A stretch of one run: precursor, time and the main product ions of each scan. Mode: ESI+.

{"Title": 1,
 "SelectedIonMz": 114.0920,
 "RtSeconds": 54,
 "mz_values": [114.0909],
 "intensity_values": [100]}

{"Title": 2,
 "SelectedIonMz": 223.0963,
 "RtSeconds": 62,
 "mz_values": [141.9562, 142.9616, 181.0111, 182.9884, 200.9743, 205.0774, 207.1359, 209.9369, 223.0937],
 "intensity_values": [21, 12, 19, 21, 14, 19, 19, 9, 100]}

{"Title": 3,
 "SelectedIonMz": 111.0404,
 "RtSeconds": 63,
 "mz_values": [74.9267, 87.0048, 111.0420],
 "intensity_values": [49, 71, 100]}

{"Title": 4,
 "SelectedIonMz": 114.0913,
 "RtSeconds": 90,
 "mz_values": [97.9921, 114.0931],
 "intensity_values": [23, 100]}

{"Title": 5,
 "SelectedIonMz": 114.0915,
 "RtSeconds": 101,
 "mz_values": [90.9497, 92.4716, 114.0894],
 "intensity_values": [17, 11, 100]}

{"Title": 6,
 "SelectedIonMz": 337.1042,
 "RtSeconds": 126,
 "mz_values": [267.1482, 337.1068],
 "intensity_values": [7, 100]}

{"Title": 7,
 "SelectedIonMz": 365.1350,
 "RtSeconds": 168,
 "mz_values": [87.0441, 159.1396, 223.8704, 270.8164, 275.0606, 279.9039, 323.0433, 331.1507, 362.9023, 363.2135, 363.2628, 365.1357],
 "intensity_values": [33, 22, 20, 15, 27, 27, 18, 22, 16, 21, 21, 100]}

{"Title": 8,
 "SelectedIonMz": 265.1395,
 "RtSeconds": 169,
 "mz_values": [116.0694, 123.0785, 183.0942, 223.9718, 247.0607, 248.9989],
 "intensity_values": [100, 86, 43, 62, 95, 81]}

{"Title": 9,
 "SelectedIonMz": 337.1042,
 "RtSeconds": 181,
 "mz_values": [80.9384, 89.0568, 151.0993, 197.0450, 223.0997, 229.1035, 243.0271, 270.9283, 275.1964, 276.8375, 291.0649, 316.0911, 329.1790, 335.1787, 335.2224, 337.1023],
 "intensity_values": [17, 8, 19, 14, 19, 6, 14, 13, 11, 16, 14, 13, 15, 16, 12, 100]}

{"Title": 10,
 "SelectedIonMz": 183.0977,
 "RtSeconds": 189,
 "mz_values": [97.0209, 109.0723, 109.0994, 113.9615, 130.9670, 131.9742, 142.0542, 142.9598, 159.9707, 160.8780, 162.0065, 165.1137, 177.9758, 179.9792, 183.0979],
 "intensity_values": [25, 42, 23, 20, 24, 17, 34, 23, 66, 19, 20, 16, 20, 22, 100]}

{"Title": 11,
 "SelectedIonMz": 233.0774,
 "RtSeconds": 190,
 "mz_values": [105.0380, 187.0443, 207.0595, 213.9329, 214.9741],
 "intensity_values": [100, 93, 68, 75, 50]}

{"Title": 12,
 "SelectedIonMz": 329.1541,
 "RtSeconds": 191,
 "mz_values": [91.0524, 114.0657, 125.1018, 175.0811, 238.8724, 243.1264, 257.0771, 270.9381, 271.2594, 293.9259, 297.9891, 305.1478, 312.1873, 312.9266, 329.1586],
 "intensity_values": [13, 21, 24, 9, 15, 18, 20, 8, 11, 18, 15, 18, 17, 13, 100]}

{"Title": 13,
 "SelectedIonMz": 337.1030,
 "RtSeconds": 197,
 "mz_values": [101.0595, 151.1014, 163.1946, 196.1064, 197.1396, 210.0962, 217.0899, 221.0840, 222.0800, 237.8634, 256.8530, 279.0014, 287.8725, 320.9881, 331.0923, 335.1924, 335.2180, 337.1028],
 "intensity_values": [12, 11, 3, 7, 9, 15, 8, 8, 11, 14, 7, 12, 19, 10, 6, 14, 12, 100]}

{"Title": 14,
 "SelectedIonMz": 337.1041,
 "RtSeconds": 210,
 "mz_values": [101.0594, 167.1848, 214.9443, 229.0154, 276.1942, 321.0986, 332.2963, 333.7354, 335.1813, 337.1035],
 "intensity_values": [10, 14, 3, 12, 10, 9, 6, 5, 10, 100]}

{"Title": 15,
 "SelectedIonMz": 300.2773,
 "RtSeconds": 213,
 "mz_values": [140.1442, 171.0512, 171.1215, 196.9213, 209.1560, 235.1649, 239.1148, 245.8596, 255.0494, 259.1754, 263.7282, 272.8910, 275.1987, 283.1578, 300.2770],
 "intensity_values": [35, 7, 21, 12, 11, 17, 12, 15, 10, 19, 18, 18, 14, 12, 100]}

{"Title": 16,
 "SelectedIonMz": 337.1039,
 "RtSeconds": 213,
 "mz_values": [178.1160, 205.0149, 267.1642, 277.0817, 279.0443, 284.8729, 290.1032, 299.0513, 301.0901, 308.8488, 310.9558, 317.2559, 337.1067],
 "intensity_values": [3, 12, 14, 19, 10, 8, 11, 15, 10, 11, 17, 16, 100]}

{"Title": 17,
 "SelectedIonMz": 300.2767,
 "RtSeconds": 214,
 "mz_values": [129.0684, 140.1422, 153.8730, 181.0841, 189.9725, 209.1548, 210.1512, 239.1214, 244.0461, 255.1676, 256.1579, 263.7401, 266.9500, 267.1583, 269.0887, 270.9192, 275.2026, 276.9795, 277.9083, 300.2755],
 "intensity_values": [16, 22, 5, 9, 16, 23, 14, 18, 20, 16, 16, 18, 25, 16, 17, 24, 13, 11, 10, 100]}

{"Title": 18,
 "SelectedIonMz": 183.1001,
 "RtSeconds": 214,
 "mz_values": [95.0477, 101.0576, 123.0799, 139.0720, 155.0710, 156.1417, 159.9647, 164.1068, 167.0906, 177.9941, 183.0984],
 "intensity_values": [33, 27, 28, 26, 31, 27, 35, 23, 32, 19, 100]}

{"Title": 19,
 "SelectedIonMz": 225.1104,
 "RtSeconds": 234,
 "mz_values": [86.0954, 97.0639, 115.0674, 127.0604, 129.9909, 131.9783, 132.0676, 135.0827, 151.1138, 157.1236, 159.9686, 163.0116, 184.0358, 187.9931, 210.9285, 225.1100],
 "intensity_values": [26, 19, 15, 34, 26, 30, 14, 19, 19, 14, 18, 17, 12, 8, 18, 100]}

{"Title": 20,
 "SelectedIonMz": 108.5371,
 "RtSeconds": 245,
 "mz_values": [89.5092, 90.9458, 97.5195, 98.5121, 98.5586, 99.5308, 106.5186],
 "intensity_values": [30, 24, 28, 100, 37, 36, 29]}

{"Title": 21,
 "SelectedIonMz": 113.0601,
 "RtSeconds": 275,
 "mz_values": [96.0738, 113.0609],
 "intensity_values": [16, 100]}

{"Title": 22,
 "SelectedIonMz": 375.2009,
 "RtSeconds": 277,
 "mz_values": [113.0608, 114.0677, 114.9325, 245.1323, 271.0582, 290.9006, 293.0240, 311.9044, 348.0298, 352.1696, 354.8017, 359.0570],
 "intensity_values": [100, 12, 8, 7, 7, 7, 5, 8, 13, 10, 6, 6]}

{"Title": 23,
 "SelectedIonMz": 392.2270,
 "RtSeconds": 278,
 "mz_values": [113.0589, 114.0675, 127.0711, 208.8848, 217.0802, 221.0742, 266.0027, 266.9065, 337.0898, 354.8987, 355.1726, 375.2115],
 "intensity_values": [100, 23, 15, 11, 13, 14, 13, 18, 8, 5, 12, 11]}

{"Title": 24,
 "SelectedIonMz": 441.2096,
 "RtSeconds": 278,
 "mz_values": [188.0387, 253.1409, 316.8473, 355.1651, 356.1716, 369.4015, 377.0035, 395.1032, 422.7578, 441.2080],
 "intensity_values": [19, 13, 8, 9, 9, 18, 8, 10, 11, 100]}

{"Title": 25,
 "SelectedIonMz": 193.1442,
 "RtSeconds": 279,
 "mz_values": [82.0510, 82.0634, 83.0723, 84.0787, 96.0755, 121.1001, 126.9391, 138.1307, 139.1376, 156.0246],
 "intensity_values": [18, 18, 100, 22, 18, 19, 15, 47, 16, 21]}

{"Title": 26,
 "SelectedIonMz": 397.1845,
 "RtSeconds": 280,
 "mz_values": [207.1335, 240.8396, 254.9924, 264.2494, 272.0070, 277.1450, 295.9807, 341.2317, 345.1053, 352.2300, 354.8099, 355.1100, 369.9772, 397.1858],
 "intensity_values": [27, 19, 30, 31, 30, 18, 28, 17, 18, 21, 11, 24, 27, 100]}

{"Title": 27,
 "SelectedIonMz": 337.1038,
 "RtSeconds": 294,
 "mz_values": [136.0779, 183.0650, 223.0821, 279.0856, 295.2559, 316.8744, 321.3819, 321.9641, 335.2083, 337.1051],
 "intensity_values": [19, 21, 19, 13, 16, 16, 17, 28, 15, 100]}

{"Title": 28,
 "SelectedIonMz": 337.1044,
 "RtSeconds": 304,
 "mz_values": [89.0644, 136.0755, 208.9122, 212.9702, 218.0836, 247.0363, 249.0907, 300.8842, 318.1129, 327.3861, 337.1031],
 "intensity_values": [21, 23, 20, 25, 23, 16, 19, 16, 14, 22, 100]}

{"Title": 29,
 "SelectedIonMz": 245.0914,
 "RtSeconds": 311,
 "mz_values": [107.0886, 121.0913, 122.9745, 124.9879, 135.0819, 137.1200, 140.9877, 144.0067, 152.0428, 160.0451, 169.0594, 173.0208, 177.0466, 179.0662, 186.2222, 193.0395, 200.9888, 207.9654, 214.0751, 227.0577, 235.0765, 236.0913, 245.0935],
 "intensity_values": [26, 34, 22, 38, 100, 18, 21, 18, 35, 37, 30, 45, 30, 17, 6, 36, 12, 29, 22, 26, 30, 27, 34]}

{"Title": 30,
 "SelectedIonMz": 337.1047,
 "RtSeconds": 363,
 "mz_values": [93.0641, 159.0213, 171.0226, 288.9004, 290.9553, 291.3019, 317.9622, 320.1143, 335.1689, 337.1063],
 "intensity_values": [8, 14, 9, 11, 7, 8, 15, 6, 11, 100]}

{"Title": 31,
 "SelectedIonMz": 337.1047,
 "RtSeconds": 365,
 "mz_values": [290.9212, 290.9551, 291.8832, 294.8816, 306.8955, 308.8488, 333.6733, 334.2738, 337.1038],
 "intensity_values": [21, 18, 28, 18, 14, 22, 8, 17, 100]}

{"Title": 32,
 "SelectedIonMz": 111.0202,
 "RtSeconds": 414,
 "mz_values": [84.9424, 99.0118, 107.0102],
 "intensity_values": [100, 67, 80]}

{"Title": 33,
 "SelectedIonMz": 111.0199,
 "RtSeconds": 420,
 "mz_values": [92.9452, 99.0081, 101.0116, 111.0193],
 "intensity_values": [67, 83, 100, 92]}

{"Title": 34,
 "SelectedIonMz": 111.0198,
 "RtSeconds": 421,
 "mz_values": [91.0085, 97.0089, 97.0238, 98.0177, 98.9624, 100.0139, 101.0103, 109.0180],
 "intensity_values": [57, 78, 80, 87, 61, 98, 100, 54]}

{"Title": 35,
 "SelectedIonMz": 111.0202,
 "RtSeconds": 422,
 "mz_values": [83.9928, 91.0106, 92.9492, 96.0816, 100.0164, 100.9537, 106.0077],
 "intensity_values": [57, 100, 60, 29, 83, 55, 17]}

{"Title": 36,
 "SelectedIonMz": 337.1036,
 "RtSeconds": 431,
 "mz_values": [83.0223, 115.1374, 294.9015, 329.8820, 335.1974, 335.2533, 337.1026],
 "intensity_values": [18, 18, 10, 9, 12, 7, 100]}

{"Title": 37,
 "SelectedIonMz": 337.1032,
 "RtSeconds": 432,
 "mz_values": [249.1809, 258.8676, 293.8569, 299.8925, 319.2030, 335.1960, 337.1057],
 "intensity_values": [5, 17, 12, 21, 8, 11, 100]}

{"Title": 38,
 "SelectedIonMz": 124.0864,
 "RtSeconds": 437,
 "mz_values": [123.0747, 124.0372, 124.0888],
 "intensity_values": [23, 57, 100]}

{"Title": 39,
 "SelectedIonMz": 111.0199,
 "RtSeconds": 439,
 "mz_values": [92.9471, 92.9624, 96.0092, 100.0152],
 "intensity_values": [41, 100, 86, 86]}

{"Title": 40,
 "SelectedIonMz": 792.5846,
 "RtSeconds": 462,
 "mz_values": [101.0976, 115.0764, 115.1132, 116.1147, 117.0907, 127.9352, 133.0880, 133.9809, 157.1012, 158.1238, 159.1312, 173.1522, 174.1151, 175.0940, 175.1331, 176.1365, 191.1656, 217.0930, 231.1961, 232.1994, 233.1758, 234.1758, 249.2032, 251.1801, 289.2531, 291.2215, 309.2346, 315.9915, 350.2598, 367.2668, 407.3048, 497.3645, 523.3868, 524.3876, 601.4535, 647.8792],
 "intensity_values": [11, 19, 30, 9, 43, 12, 11, 8, 10, 9, 22, 100, 9, 10, 44, 8, 9, 10, 25, 9, 24, 17, 13, 9, 8, 27, 10, 9, 11, 11, 10, 9, 11, 19, 10, 9]}

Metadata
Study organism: Homo sapiens
Mass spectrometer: maXis
Sample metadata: time: Week 8; material: shirt swab; method: reverse phase C18, positive ESI, Maxis Impact II
Study: Lululemon clothes study
